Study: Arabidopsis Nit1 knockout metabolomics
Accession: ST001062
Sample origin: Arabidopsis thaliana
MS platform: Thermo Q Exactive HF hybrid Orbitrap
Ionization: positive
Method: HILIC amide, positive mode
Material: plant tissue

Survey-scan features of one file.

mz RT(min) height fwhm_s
174.0763 3.44 4.2e6 15
123.0805 3.44 3.9e6 7
432.2596 3.44 3.9e6 9
162.0762 3.44 3.2e6 5
119.0857 3.44 3.0e6 7
179.1432 3.44 2.7e6 6
113.0598 3.44 2.3e6 6
163.0425 3.44 2.0e6 4
188.1647 3.44 1.8e6 7
144.0657 3.44 1.8e6 8
372.1293 3.44 1.4e6 6
149.1174 3.44 1.3e6 5
107.0856 3.44 1.2e6 14
146.0635 3.47 7.5e6 10
135.1169 3.47 6.9e6 3
405.2318 3.47 6.8e6 10
381.1144 3.47 1.7e6 9
426.1611 3.47 1.5e6 9
346.0773 3.47 1.4e6 9
132.1020 3.47 1.3e6 3
164.0919 3.47 1.2e6 9
223.1331 3.48 1.2e6 7
420.2233 3.50 2.8e6 7
193.1589 3.50 1.6e6 6
156.1133 3.52 6.5e6 6
109.0649 3.52 6.0e6 3
268.1394 3.52 5.5e6 9
88.0758 3.52 4.3e6 20
111.0554 3.52 3.1e6 29
241.1436 3.52 2.9e6 7
598.2501 3.52 2.6e6 6
175.1483 3.52 1.8e6 6
92.0370 3.52 1.2e6 6
220.0819 3.53 4.1e6 11
151.0755 3.55 6.3e6 2
154.0500 3.55 1.8e6 16
159.0442 3.58 8.5e6 8
205.0499 3.58 3.3e6 8
156.1133 3.59 6.1e6 2
362.1815 3.59 1.5e6 9
227.1028 3.59 1.3e6 8
202.1804 3.60 4.5e6 4
156.1134 3.64 9.8e6 5
146.0636 3.64 7.4e6 6
200.0920 3.64 6.7e6 6
212.1033 3.64 4.3e6 13
90.0551 3.64 1.6e6 4
133.0649 3.64 1.4e6 8
184.0606 3.64 1.3e6 34
369.1913 3.65 3.8e6 10
427.1735 3.65 2.8e6 6
369.1185 3.65 2.3e6 14
355.1028 3.66 5.0e6 9
193.0498 3.66 3.7e6 9
134.0813 3.66 1.8e6 4
318.3008 3.67 4.0e6 2
170.1402 3.70 2.8e6 3
160.0606 3.73 2.9e6 10
176.0919 3.73 1.5e6 8
158.0813 3.73 1.3e6 7
341.0639 3.73 1.2e6 7
146.0636 3.74 7.6e6 7
139.9148 3.74 7.2e6 19
120.0446 3.74 2.8e6 11
85.0649 3.74 2.0e6 8
114.0551 3.74 2.0e6 14
100.0758 3.75 7.5e6 14
104.1071 3.77 4.7e6 2
118.0652 3.77 2.7e6 8
84.0445 3.77 2.6e6 33
232.0277 3.78 1.1e7 6
378.1763 3.78 8.5e6 11
131.0493 3.78 8.0e6 2
240.8665 3.78 4.0e6 20
282.0976 3.78 3.4e6 9
233.0594 3.78 2.7e6 8
341.8182 3.78 2.3e6 16
223.0603 3.78 1.9e6 12
186.0222 3.78 1.6e6 5
442.7697 3.78 1.3e6 11
600.2294 3.78 1.2e6 10
85.0285 3.82 1.5e6 16
139.9148 3.83 6.3e6 6
123.1170 3.83 2.0e6 12
199.0967 3.83 2.0e6 13
112.0394 3.83 2.0e6 10
174.1127 3.83 1.9e6 12
431.2393 3.83 1.6e6 10
236.1130 3.83 1.5e6 7
115.0755 3.83 1.3e6 7
132.0525 3.83 1.3e6 9
103.0543 3.83 4.6e6 4
118.0652 3.83 2.9e6 3
388.1961 3.83 1.5e6 10
230.1026 3.83 1.4e6 6
181.0861 3.83 1.3e6 13
358.1502 3.84 1.2e6 9
282.0612 3.88 9.4e6 5
146.0635 3.88 8.1e6 10
103.0543 3.88 4.9e6 5
282.1550 3.88 3.9e6 15
411.1055 3.88 3.6e6 6
118.0652 3.88 3.1e6 6
280.0455 3.88 2.9e6 5
298.0561 3.88 2.5e6 5
353.1922 3.88 2.5e6 11
85.0649 3.88 2.5e6 8
190.1309 3.88 1.3e6 12
391.1798 3.89 2.2e6 9
247.0580 3.89 1.5e6 4
558.2816 3.90 7.9e6 4
180.0868 3.90 4.2e6 17
84.0445 3.90 2.9e6 6
193.0862 3.91 1.0e7 9
145.0497 3.91 5.0e6 3
161.0598 3.91 2.1e6 8
155.0704 3.91 1.5e6 5
211.0967 3.92 1.5e6 9
137.0599 3.92 1.3e6 6
318.1551 3.95 8.8e6 9
85.0285 3.95 5.8e6 6
97.0286 3.95 3.5e6 15
84.0445 3.95 3.1e6 2
333.1183 3.95 3.0e6 18
139.0391 3.95 1.7e6 15
146.0635 3.97 8.2e6 3
142.0976 3.97 3.6e6 5
213.0872 3.97 1.7e6 7
131.0492 3.99 5.3e6 2
145.0497 4.00 6.3e6 10
85.0285 4.00 5.5e6 4
209.1022 4.00 4.6e6 12
163.0604 4.00 3.8e6 12
127.0391 4.00 3.6e6 16
84.0445 4.00 3.2e6 5
104.1071 4.01 2.2e6 2
118.0652 4.02 3.3e6 21
131.0493 4.03 5.1e6 7
150.0762 4.03 4.9e6 9
83.0492 4.03 4.6e6 7
119.0705 4.03 4.0e6 9
170.0575 4.03 3.1e6 10
125.0711 4.03 2.5e6 29
196.0641 4.03 2.1e6 65
365.1211 4.03 1.9e6 13
227.0916 4.03 1.9e6 9
231.0842 4.03 1.7e6 8
109.0285 4.03 1.6e6 15
146.0635 4.06 8.5e6 3
71.0493 4.07 1.3e6 9
85.0285 4.07 4.0e6 4
196.0818 4.07 1.9e6 6
146.0635 4.09 9.5e6 2
162.0551 4.09 8.8e6 10
140.0469 4.09 6.2e6 7
60.0559 4.09 2.6e6 3
211.1193 4.09 1.5e6 6
141.0659 4.10 6.9e6 3
320.1343 4.10 4.6e6 9
141.0547 4.10 2.3e6 9
84.0445 4.12 3.6e6 6
232.0277 4.12 3.0e6 1
147.0652 4.12 2.6e6 36
131.0532 4.12 1.9e6 29
129.0547 4.12 1.4e6 28
202.1262 4.12 1.4e6 53
328.1428 4.13 7.8e6 1
380.1920 4.13 7.5e6 14
540.2446 4.13 5.7e6 9
406.2077 4.13 5.6e6 10
211.1331 4.13 4.8e6 1
164.0919 4.13 4.4e6 2
240.0868 4.13 4.4e6 2
213.1487 4.13 3.9e6 1
219.1018 4.13 3.8e6 5
326.1271 4.13 3.4e6 2
231.1593 4.13 3.0e6 1
225.0871 4.13 2.2e6 4
312.1656 4.13 2.2e6 14
579.5352 4.13 2.1e6 1
227.1644 4.13 2.0e6 5
185.1174 4.13 2.0e6 2
281.1418 4.13 1.9e6 2
135.1169 4.13 1.8e6 2
178.0712 4.13 1.6e6 7
420.2233 4.13 1.5e6 4
109.0649 4.13 1.4e6 2
227.1276 4.13 1.3e6 2
280.1393 4.13 1.3e6 14
195.1381 4.13 1.2e6 2
113.0598 4.13 1.2e6 22
170.1177 4.13 6.3e6 28
270.1187 4.13 2.1e6 13
310.1500 4.13 1.6e6 10
323.2584 4.13 1.5e6 10
432.2597 4.13 1.4e6 3
188.1283 4.16 2.9e6 36
143.0817 4.16 1.6e6 16
315.1848 4.16 1.2e6 7
84.0445 4.17 2.9e6 3
135.1017 4.17 1.7e6 7
100.0758 4.19 1.0e7 21
146.0635 4.20 9.7e6 17
314.1813 4.20 9.4e6 7
189.1276 4.20 5.3e6 8
409.1837 4.20 3.4e6 14
84.0445 4.20 2.6e6 2
100.0758 4.22 9.2e6 2
84.0445 4.22 2.6e6 6
148.0605 4.23 9.0e6 6
120.0657 4.23 1.6e6 8
144.9823 4.26 4.9e6 105
361.1972 4.26 2.7e6 6
385.1474 4.26 2.2e6 8
236.1131 4.26 1.3e6 6
381.1954 4.26 1.3e6 20
316.0667 4.26 2.4e6 17
243.1230 4.26 2.3e6 4
225.1123 4.26 2.1e6 5
191.1028 4.26 1.9e6 9
151.0755 4.26 1.7e6 9
261.1337 4.26 1.4e6 4
131.0493 4.27 3.0e6 5
136.0619 4.28 5.5e6 2
88.0758 4.29 4.0e6 49
538.2289 4.29 1.2e6 9
319.1290 4.32 2.6e6 9
321.1449 4.32 2.4e6 11
339.1766 4.32 1.6e6 8
163.0755 4.33 8.1e6 9
131.0492 4.33 4.5e6 3
84.0445 4.33 2.5e6 4
284.1131 4.33 2.2e6 12
395.1317 4.33 2.1e6 9
291.1739 4.33 2.1e6 8
365.1211 4.33 1.9e6 9
103.0543 4.33 1.6e6 8
193.0862 4.37 1.0e7 8
268.1394 4.37 5.6e6 11
369.1911 4.37 2.3e6 7
161.0598 4.37 1.9e6 8
211.0968 4.37 1.4e6 10
289.0921 4.41 7.8e6 14
361.1973 4.44 6.3e6 4
186.1490 4.44 5.4e6 5
138.1278 4.44 2.1e6 6
227.0916 4.44 2.0e6 8
199.1442 4.44 1.7e6 5
218.1033 4.44 1.7e6 6
478.1239 4.44 1.3e6 8
146.0635 4.44 8.5e6 8
230.1390 4.44 5.9e6 24
102.1279 4.44 5.2e6 20
104.1071 4.44 1.9e6 9
61.0399 4.44 1.5e6 60
302.1237 4.48 1.9e6 8
343.1756 4.49 2.7e6 10
257.1134 4.49 2.2e6 10
144.0657 4.50 8.5e6 5
126.0551 4.50 3.6e6 5
100.0758 4.52 9.6e6 25
163.1330 4.53 3.3e6 25
194.1542 4.53 1.4e6 190
282.0975 4.53 1.3e6 8
325.1860 4.54 6.1e6 11
130.1591 4.55 3.2e6 28
146.0635 4.56 7.7e6 52
166.0725 4.57 2.0e6 9
111.0554 4.57 1.2e6 27
191.1432 4.58 1.7e6 9
279.1078 4.58 1.5e6 9
117.0548 4.58 1.3e6 8
347.1681 4.58 1.3e6 4
210.0612 4.60 3.0e6 4
117.0850 4.61 3.5e6 2
303.1054 4.61 2.7e6 5
409.1474 4.61 2.0e6 6
284.1707 4.62 8.9e6 14
289.1261 4.62 8.7e6 5
296.1344 4.62 6.9e6 8
130.1592 4.62 3.0e6 2
474.2340 4.62 3.0e6 7
181.0531 4.62 1.8e6 6
233.0593 4.62 1.5e6 5
267.1441 4.63 1.1e7 14
404.1919 4.63 5.4e6 16
87.0806 4.63 3.3e6 6
162.0551 4.63 1.6e6 7
153.1275 4.63 1.2e6 6
85.0285 4.63 1.2e6 7
145.0497 4.63 1.6e6 7
254.1237 4.64 5.0e6 12
99.0442 4.64 2.0e6 4
259.0793 4.64 1.3e6 4
104.1071 4.66 5.9e6 9
88.0758 4.66 4.2e6 36
92.0370 4.67 1.2e6 6
343.2959 4.68 4.5e6 4
573.2859 4.68 1.4e6 5
118.0820 4.69 5.9e6 6
570.2188 4.69 2.6e6 8
116.0791 4.69 1.6e6 6
503.2432 4.69 1.2e6 3
132.0656 4.69 1.2e6 10
494.2541 4.69 1.2e6 6
102.1279 4.70 6.4e6 18
540.2447 4.70 1.9e6 8
100.0758 4.71 9.6e6 9
399.2169 4.72 9.8e6 4
579.1714 4.72 8.7e6 8
464.2799 4.72 7.2e6 5
373.1285 4.72 4.2e6 6
433.1132 4.72 2.2e6 8
477.2751 4.72 1.7e6 7
176.1105 4.72 1.3e6 10
355.1180 4.72 1.3e6 7
441.2639 4.72 1.2e6 4
117.0802 4.73 4.3e6 6
121.0860 4.73 3.9e6 3
117.1087 4.73 1.2e6 5
580.1746 4.75 2.5e6 8
378.1763 4.76 1.7e6 19
224.0919 4.76 2.4e6 11
293.0990 4.76 1.2e6 6
142.0864 4.77 3.6e6 9
267.0979 4.77 2.3e6 5
200.0919 4.77 1.9e6 5
99.0442 4.77 1.5e6 3
60.0811 4.77 1.3e6 4
121.0860 4.78 9.2e6 3
361.1973 4.78 3.1e6 6
384.1513 4.79 4.2e6 10
222.0983 4.79 5.5e6 10
600.2292 4.79 1.7e6 6
121.0860 4.81 9.6e6 2
328.1969 4.81 3.2e6 9
366.2127 4.81 2.2e6 5
177.0660 4.81 1.2e6 16
163.1330 4.82 3.9e6 17
121.0861 4.85 1.1e7 4
352.1606 4.85 3.2e6 6
283.1390 4.85 2.0e6 8
425.1213 4.85 1.7e6 4
354.1763 4.85 1.5e6 8
321.0949 4.85 1.5e6 6
163.1330 4.85 5.6e6 2
171.0653 4.85 1.3e6 6
350.1449 4.86 1.5e6 7
409.1474 4.87 6.2e6 5
289.1261 4.87 4.7e6 5
405.1954 4.87 4.2e6 7
347.1681 4.87 4.1e6 5
720.5547 4.87 2.3e6 7
163.1330 4.88 6.5e6 4
325.1860 4.89 1.0e7 6
319.1367 4.89 4.4e6 8
145.1225 4.89 3.1e6 6
191.1432 4.89 2.4e6 11
83.0856 4.89 1.4e6 6
284.1707 4.90 8.0e6 7
267.1442 4.90 5.9e6 7
207.0655 4.90 2.2e6 7
133.1013 4.90 1.2e6 15
326.1238 4.91 4.5e6 6
231.1341 4.92 2.4e6 5
130.0652 4.92 2.3e6 2
156.1021 4.92 1.4e6 6
343.2957 4.92 1.4e6 3
100.0758 4.93 9.1e6 6
135.1016 4.93 2.5e6 3
371.1453 4.93 3.8e6 6
192.0657 4.93 2.4e6 6
207.1055 4.93 1.9e6 4
189.0947 4.93 1.2e6 5
525.3641 4.94 1.6e6 6
100.0758 4.96 8.8e6 2
100.1122 4.96 2.6e6 3
102.1279 4.96 7.2e6 14
135.1016 4.96 4.3e6 4
297.1547 4.96 3.0e6 8
175.1483 4.96 2.8e6 8
141.0659 4.96 2.4e6 4
406.2438 4.96 1.3e6 14
343.1755 4.96 1.3e6 9
117.0911 4.96 1.3e6 8
400.2368 4.96 1.2e6 4
105.1107 4.97 7.1e6 2
88.0758 4.97 3.6e6 9
153.1275 4.97 3.0e6 12
118.0652 4.97 2.6e6 61
112.0758 4.98 3.9e6 2
147.0554 5.00 1.3e6 5
205.0433 5.01 3.8e6 6
117.0574 5.01 3.0e6 6
558.1911 5.01 2.2e6 6
86.0965 5.01 1.5e6 3
570.2187 5.01 1.3e6 8
105.1041 5.01 2.6e6 4
177.0483 5.01 2.6e6 5
138.1278 5.01 1.5e6 3
